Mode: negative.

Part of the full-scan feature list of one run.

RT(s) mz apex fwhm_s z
726 117.931 1.9e1 33 -
732 137.011 1.9e1 59 -
736 164.901 2.1e1 7 -
740 156.899 2.2e1 56 -
742 164.898 2.2e1 33 -
748 165.043 1.8e1 5 -
750 162.896 3.4e1 40 -
755 486.292 3.4e1 11 -
757 162.898 3.7e1 16 -
760 485.297 1.1e2 15 -
769 159.895 2.4e1 14 -
774 144.926 2.2e1 14 -
776 311.177 2.0e1 18 -
787 117.930 1.8e1 32 -
791 485.290 3.3e1 23 -
794 518.978 2.9e1 13 -
794 144.927 2.5e1 40 -
801 309.187 2.5e1 5 -
802 162.896 3.0e1 51 -
811 485.299 2.3e1 12 -
812 159.899 1.9e1 24 -
828 117.930 2.0e1 33 -
830 485.292 2.3e1 23 -
831 144.926 2.3e1 19 -
849 160.899 2.0e1 47 -
854 162.895 2.5e1 6 -
863 144.927 2.3e1 8 -
869 162.898 2.3e1 29 -
877 117.931 2.4e1 19 -
883 925.247 2.6e1 11 -
893 353.212 1.9e1 21 -
894 713.209 2.4e1 12 -
895 925.252 3.0e1 8 -
896 162.899 2.1e1 15 -
898 485.294 2.4e1 5 -
903 353.212 2.4e1 14 -
904 714.205 2.1e1 14 -
907 713.204 4.1e1 8 -
907 159.898 2.1e1 51 -
913 926.251 5.2e1 9 -
913 114.938 2.2e1 17 -
914 162.897 3.1e1 54 -
914 714.201 2.7e1 8 -
914 160.898 2.2e1 26 -
917 457.330 4.2e1 8 -
919 714.210 3.1e1 14 -
920 116.929 2.3e2 155 -
920 927.240 2.0e1 18 -
929 713.201 6.4e1 50 -
932 485.292 2.6e1 24 -
932 114.938 2.1e1 23 -
933 926.259 6.3e1 56 -
934 162.901 2.2e1 14 -
936 117.931 4.7e1 41 -
938 925.257 8.4e1 45 -
938 1001.293 2.8e1 19 -
944 355.170 3.5e1 8 -
945 134.900 2.5e1 12 -
947 112.989 7.0e1 31 -
950 927.255 2.6e1 11 -
952 325.194 3.0e1 32 -
953 925.251 7.4e1 17 -
954 1001.280 2.0e1 17 -
955 499.376 2.3e1 8 -
961 134.898 2.1e1 11 -
965 713.200 3.7e1 9 -
965 433.344 2.1e1 8 -
965 114.936 1.8e1 11 -
973 293.183 2.2e1 29 -
975 118.930 2.1e1 31 -
977 182.992 5.4e1 21 -
977 199.856 2.4e1 13 -
978 113.930 4.5e1 102 -
982 201.861 2.3e1 10 -
984 100.936 1.6e2 116 -
984 117.927 5.1e1 78 -
984 116.192 3.6e1 39 -
984 926.268 1.9e1 12 -
987 713.197 2.4e1 12 -
987 144.927 2.2e1 26 -
988 926.243 1.8e1 7 -
989 115.921 4.2e2 138 -
990 101.936 3.5e1 86 -
990 201.864 2.3e1 27 -
992 199.857 2.8e1 6 -
995 200.864 7.9e1 67 -
995 201.861 2.7e1 9 -
998 925.235 2.2e1 9 -
1009 116.191 2.4e1 45 -
1010 101.938 2.5e1 8 -
1033 925.253 2.6e1 16 -
1042 293.187 4.3e1 31 -
1052 200.861 2.9e1 6 -
1057 182.993 7.5e1 86 -
1058 485.299 1.8e1 6 -
1060 144.928 2.8e1 10 -
1061 452.937 6.5e1 5 -
1061 160.916 3.1e1 9 -
1061 762.869 2.6e1 6 -
1061 490.911 2.0e1 6 -
1061 360.990 1.8e1 4 -
1062 656.907 3.5e1 6 -
1062 180.977 2.9e1 5 -
1062 694.883 2.9e1 8 -
1062 792.881 2.8e1 9 -
1062 626.887 1.8e1 8 -
1063 112.988 2.6e2 91 -
1063 384.945 6.3e1 7 -
1064 248.966 1.0e2 8 -
1065 129.981 2.9e1 9 -
1065 157.017 2.3e1 9 -
1071 344.875 5.9e1 4 -
1072 538.735 3.5e1 8 -
1072 303.870 2.8e1 8 -
1073 103.924 5.7e1 8 -
1073 543.730 3.1e1 14 -
1073 524.720 2.5e1 5 -
1073 180.906 1.9e1 8 -
1074 675.655 3.4e1 7 -
1074 539.736 3.3e1 14 -
1074 758.592 2.6e1 5 -
1075 391.795 4.8e1 12 -
1075 722.610 4.8e1 12 -
1075 673.661 3.5e1 6 -
1075 684.625 2.7e1 6 -
1075 145.934 2.4e1 10 -
1076 217.866 8.0e1 10 -
1076 453.796 6.6e1 8 -
1076 537.723 5.9e1 8 -
1076 336.867 5.9e1 6 -
1076 718.652 5.6e1 5 -
1076 654.658 5.5e1 7 -
1076 455.794 4.7e1 11 -
1076 498.748 4.2e1 8 -
1076 804.576 3.7e1 9 -
1076 540.719 3.6e1 8 -
1076 379.797 3.4e1 7 -
1076 350.873 3.0e1 8 -
1076 765.631 2.8e1 8 -
1077 352.862 2.7e2 10 -
1077 190.933 1.4e2 11 -
1077 307.863 1.3e2 10 -
1077 469.793 1.3e2 9 -
1077 570.718 1.1e2 8 -
1077 102.951 1.1e2 14 -
1077 615.722 9.3e1 7 -
1077 541.720 7.0e1 8 -
1077 218.873 6.0e1 10 -
1077 685.639 5.1e1 6 -
1077 263.874 4.5e1 12 -
1077 640.630 4.4e1 11 -
1077 617.715 4.4e1 10 -
1077 467.800 3.9e1 5 -
1077 688.630 3.1e1 7 -
1077 744.586 2.2e1 7 -
1077 512.729 2.0e1 5 -
1078 146.941 1.5e2 13 -
1078 726.575 4.4e1 9 -
1078 338.865 4.0e1 11 -
1078 705.577 1.9e1 6 -
1079 714.581 5.1e1 7 -
1079 730.604 3.8e1 12 -
1079 573.704 3.2e1 10 -
1079 639.633 2.8e1 11 -
1079 174.881 2.6e1 13 -
1079 140.905 1.8e1 7 -
1080 686.624 3.2e1 8 -
1080 145.903 2.9e1 16 -
1080 373.754 2.5e1 8 -
1080 790.552 1.9e1 10 -
1080 148.907 1.9e1 10 -
1082 190.888 3.9e1 4 -
1082 334.771 3.2e1 14 -
1082 426.761 2.8e1 7 -
1082 332.764 2.7e1 17 -
1082 249.821 2.6e1 7 -
1082 247.820 1.9e1 8 -
1083 564.659 5.6e1 9 -
1083 158.896 4.9e1 7 -
1083 379.764 3.7e1 10 -
1083 219.835 2.6e1 4 -
1083 591.596 2.5e1 7 -
1083 782.465 2.1e1 11 -
1084 450.705 4.2e1 5 -
1084 492.690 3.1e1 7 -
1084 378.752 2.6e1 7 -
1085 164.900 6.0e1 52 -
1085 565.662 4.9e1 9 -
1085 567.655 4.8e1 12 -
1085 362.732 4.3e1 11 -
1085 448.702 4.0e1 8 -
1085 453.719 4.0e1 6 -
1085 187.895 3.0e1 5 -
1085 235.934 3.0e1 13 -
1085 358.726 3.0e1 21 -
1085 143.902 2.8e1 16 -
1085 257.834 2.0e1 5 -
1085 488.677 1.9e1 7 -
1086 451.704 6.1e1 9 -
1086 566.646 5.1e1 9 -
1086 469.801 4.3e1 7 -
1086 146.902 4.1e1 18 -
1086 667.574 4.1e1 7 -
1086 144.901 3.7e1 10 -
1086 556.649 2.0e1 4 -
1086 558.659 2.0e1 9 -
1086 393.730 1.9e1 10 -
1086 142.901 1.8e1 7 -
1087 304.794 7.0e1 16 -
1087 360.728 3.9e1 9 -
1087 715.570 3.7e1 12 -
1087 363.723 3.5e1 11 -
1087 190.891 3.5e1 15 -
1087 404.728 3.4e1 12 -
1087 357.723 3.3e1 8 -
1087 310.791 3.1e1 5 -
1087 593.598 3.0e1 6 -
1087 435.682 2.7e1 7 -
1087 364.725 2.5e1 6 -
1087 500.791 2.4e1 13 -
1088 306.795 6.6e1 14 -
1088 216.833 3.3e1 12 -
1088 144.902 2.9e1 12 -
1088 595.590 2.9e1 8 -
1088 299.803 2.7e1 20 -
1088 646.636 2.0e1 6 -
1089 305.798 6.8e1 12 -
1089 303.798 4.4e1 7 -
1089 300.794 3.4e1 9 -
1090 446.699 4.0e1 5 -
1090 562.648 2.6e1 8 -
1090 672.555 2.1e1 12 -
1091 259.833 2.5e1 21 -
1091 300.787 2.4e1 10 -
1091 298.795 2.2e1 12 -
1092 302.792 7.3e1 15 -
1092 190.895 3.1e1 13 -
1092 406.718 2.3e1 8 -
1093 308.791 5.5e1 18 -
1094 303.801 3.9e1 8 -
1095 248.943 3.8e1 12 -
1095 146.900 2.6e1 8 -
1095 215.831 2.3e1 9 -
1096 161.898 5.7e1 53 -
1096 364.735 2.3e1 15 -
1098 248.946 5.2e1 50 -
1098 250.954 2.7e1 8 -
1100 305.795 5.5e1 46 -
1100 300.797 3.1e1 18 -
1101 137.011 1.9e1 20 -
1102 447.687 1.9e1 9 -
1105 301.800 3.3e1 6 -
1105 146.902 2.6e1 44 -
1105 247.945 2.4e1 7 -
1105 451.685 1.9e1 10 -
1106 394.833 2.0e1 17 -
1107 361.723 2.7e1 8 -
1108 451.705 2.6e1 6 -
1109 352.860 2.3e1 11 -
1110 250.952 3.4e1 8 -
1110 394.838 2.3e1 13 -
1110 299.800 1.9e1 9 -
1112 247.948 2.6e1 8 -
1112 190.888 1.9e1 3 -
1117 301.801 2.6e1 24 -
1118 137.014 1.8e1 7 -
1119 362.728 1.9e1 16 -
1122 247.944 2.4e1 7 -
1122 140.904 2.0e1 10 -
1123 360.727 1.8e1 20 -
1125 302.800 3.9e1 6 -
1125 246.945 3.3e1 5 -
1125 137.011 2.2e1 6 -
1126 301.794 2.5e1 6 -
1127 146.942 1.9e1 27 -
1127 102.949 1.8e1 5 -
1128 164.897 4.6e1 5 -
1128 310.794 1.9e1 11 -
1128 144.903 1.8e1 9 -
1129 246.943 3.2e1 10 -
1131 302.795 3.6e1 17 -
1133 308.788 3.0e1 12 -
1134 250.952 4.4e1 17 -
1134 304.799 4.2e1 10 -
1134 303.794 3.3e1 15 -
1137 248.949 4.8e1 9 -
1137 137.014 3.1e1 9 -
1140 247.948 2.3e1 40 -
1143 304.793 3.1e1 13 -
1146 306.796 3.8e1 17 -
1148 246.943 3.2e1 7 -
1148 307.795 3.0e1 11 -
1148 190.893 1.9e1 20 -
1150 302.799 3.5e1 13 -
1152 305.797 2.7e1 20 -
1153 250.948 3.7e1 8 -
1157 302.793 3.3e1 6 -
1158 304.786 2.5e1 8 -
1159 307.792 2.0e1 9 -
1163 246.942 3.8e1 17 -
